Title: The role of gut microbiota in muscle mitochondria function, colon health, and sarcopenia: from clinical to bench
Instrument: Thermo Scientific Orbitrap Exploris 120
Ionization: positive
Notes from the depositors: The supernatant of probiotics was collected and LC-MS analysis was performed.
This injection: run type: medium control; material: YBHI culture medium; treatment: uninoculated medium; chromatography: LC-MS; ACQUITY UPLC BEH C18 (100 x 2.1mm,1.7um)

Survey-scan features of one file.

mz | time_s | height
1012.3 | 187 | 5.8e5
924.8 | 187 | 5.5e5
341.1 | 187 | 5.4e5
345.0 | 187 | 4.9e5
819.8 | 187 | 4.8e5
540.9 | 187 | 4.5e5
962.7 | 187 | 4.4e5
877.4 | 187 | 4.4e5
1060.7 | 187 | 4.1e5
391.9 | 187 | 3.7e5
979.8 | 187 | 3.6e5
1022.7 | 187 | 3.4e5
723.8 | 187 | 3.3e5
379.1 | 187 | 3.2e5
318.9 | 187 | 3.0e5
871.4 | 187 | 2.8e5
768.7 | 187 | 2.8e5
640.9 | 187 | 2.8e5
242.0 | 187 | 2.7e5
372.9 | 188 | 2.7e6
666.8 | 188 | 2.5e6
455.2 | 188 | 2.4e6
290.9 | 188 | 2.3e6
493.2 | 188 | 2.3e6
470.8 | 188 | 1.9e6
764.7 | 188 | 1.8e6
668.8 | 188 | 1.6e6
531.2 | 188 | 1.4e6
568.8 | 188 | 1.3e6
862.7 | 188 | 1.2e6
864.7 | 188 | 9.6e5
960.7 | 188 | 8.5e5
569.1 | 188 | 7.4e5
374.8 | 188 | 7.3e5
472.8 | 188 | 7.0e5
460.1 | 188 | 5.1e5
570.8 | 188 | 4.8e5
1058.7 | 188 | 4.3e5
670.8 | 188 | 4.2e5
414.9 | 188 | 3.6e5
